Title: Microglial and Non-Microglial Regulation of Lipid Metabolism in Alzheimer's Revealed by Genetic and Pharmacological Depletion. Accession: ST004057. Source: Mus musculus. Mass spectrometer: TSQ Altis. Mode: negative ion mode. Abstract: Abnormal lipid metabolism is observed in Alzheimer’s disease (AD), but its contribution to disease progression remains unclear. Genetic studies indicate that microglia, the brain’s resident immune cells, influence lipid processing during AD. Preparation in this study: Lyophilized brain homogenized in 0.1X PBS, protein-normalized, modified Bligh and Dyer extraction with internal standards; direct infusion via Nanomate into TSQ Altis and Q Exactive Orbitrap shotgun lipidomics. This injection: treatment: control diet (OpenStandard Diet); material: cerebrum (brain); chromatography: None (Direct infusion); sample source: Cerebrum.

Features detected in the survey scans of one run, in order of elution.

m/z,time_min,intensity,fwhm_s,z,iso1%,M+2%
931.6,0.02,6.4e4,10,-,-,-
510.6,0.03,5.4e4,4,-,-,-
981.9,0.03,3.7e4,5,-,-,-
777.1,0.03,1.0e5,3,-,-,-
644.0,0.03,8.5e4,5,-,-,-
941.0,0.04,7.1e4,5,-,-,-
579.8,0.04,6.7e4,2,-,-,-
759.2,0.04,6.5e4,9,-,-,-
697.5,0.04,4.8e4,7,-,-,-
908.1,0.04,4.8e4,5,-,-,-
951.5,0.04,3.2e4,3,-,-,-
729.4,0.05,9.8e4,8,-,-,-
857.3,0.05,8.6e4,4,-,-,-
830.6,0.05,6.5e4,5,-,-,-
924.3,0.05,6.4e4,2,-,-,-
953.0,0.05,4.1e4,3,-,-,-
897.2,0.05,3.5e4,3,-,-,-
949.2,0.05,2.8e4,6,-,-,-
718.9,0.06,9.3e4,2,-,-,-
962.6,0.06,9.0e4,4,-,-,-
814.4,0.06,9.0e4,5,-,-,-
576.0,0.06,7.4e4,4,-,-,-
624.6,0.06,5.7e4,4,-,-,-
969.1,0.06,5.2e4,4,-,-,-
782.4,0.06,4.9e4,8,-,-,-
893.0,0.06,4.6e4,4,-,-,-
828.9,0.07,8.0e4,3,-,-,-
756.3,0.07,7.8e4,7,-,-,-
703.2,0.07,7.4e4,3,-,-,-
716.1,0.07,7.1e4,5,-,-,-
611.1,0.07,4.7e4,3,-,-,-
698.0,0.07,4.6e4,3,-,-,-
950.1,0.07,4.5e4,3,-,-,-
636.3,0.08,2.3e5,4,-,-,-
635.2,0.08,2.0e5,4,-,-,-
637.2,0.08,1.9e5,3,-,-,-
650.1,0.08,1.6e5,2,-,-,-
654.3,0.08,1.6e5,4,1,55,-
646.2,0.08,1.5e5,4,-,-,-
653.3,0.08,1.5e5,4,-,-,-
648.3,0.08,1.4e5,3,-,-,-
645.3,0.08,1.3e5,4,-,-,-
626.3,0.08,1.2e5,3,-,-,-
642.5,0.08,1.2e5,2,-,-,-
632.5,0.08,1.2e5,3,-,-,-
628.0,0.08,1.0e5,5,-,-,-
639.2,0.08,1.0e5,2,-,-,-
742.0,0.08,9.9e4,10,-,-,-
644.4,0.08,9.2e4,4,-,-,-
634.7,0.08,8.9e4,4,-,-,-
689.5,0.08,8.3e4,9,-,-,-
640.3,0.08,7.2e4,3,-,-,-
868.3,0.08,5.6e4,6,-,-,-
803.9,0.08,5.5e4,4,-,-,-
582.3,0.08,5.4e4,4,-,-,-
956.6,0.08,4.8e4,4,1,84,-
970.5,0.08,4.8e4,6,-,-,-
914.0,0.08,4.5e4,9,-,-,-
815.0,0.08,3.8e4,3,-,-,-
895.0,0.08,6.5e4,4,-,-,-
900.4,0.08,6.2e4,6,-,-,-
623.0,0.08,5.8e4,2,-,-,-
910.7,0.08,5.4e4,6,-,-,-
511.0,0.08,5.3e4,4,-,-,-
608.2,0.08,4.1e4,5,-,-,-
624.0,0.08,3.9e4,7,-,-,-
504.6,0.09,9.9e4,3,-,-,-
852.2,0.09,8.2e4,8,-,-,-
748.1,0.09,8.0e4,6,-,-,-
913.6,0.09,7.1e4,4,-,-,-
987.9,0.09,6.9e4,5,-,-,-
800.1,0.09,5.3e4,5,-,-,-
967.0,0.09,3.7e4,8,-,-,-
600.1,0.10,1.1e5,4,-,-,-
765.3,0.10,1.1e5,5,-,-,-
965.5,0.10,8.6e4,3,-,-,-
597.8,0.10,7.2e4,3,-,-,-
675.8,0.10,5.7e4,5,-,-,-
942.7,0.11,1.0e5,4,-,-,-
633.0,0.11,8.2e4,11,-,-,-
587.2,0.11,8.2e4,5,-,-,-
671.8,0.11,7.6e4,7,-,-,-
525.2,0.11,7.1e4,4,-,-,-
553.0,0.11,6.3e4,4,-,-,-
734.6,0.11,5.3e4,5,-,-,-
663.3,0.11,5.3e4,6,-,-,-
939.9,0.11,3.6e4,5,-,-,-
513.6,0.12,8.6e4,4,-,-,-
666.2,0.12,6.7e4,9,-,-,-
618.9,0.12,6.7e4,9,-,-,-
948.6,0.12,6.6e4,4,-,-,-
855.8,0.12,5.8e4,3,-,-,-
528.3,0.12,5.3e4,8,-,-,-
853.2,0.12,5.1e4,5,-,-,-
992.2,0.12,4.4e4,4,-,-,-
954.4,0.12,3.9e4,3,-,-,-
912.9,0.12,3.9e4,5,-,-,-
877.0,0.13,8.5e4,5,-,-,-
660.8,0.13,6.1e4,7,-,-,-
955.7,0.13,3.6e4,6,-,-,-
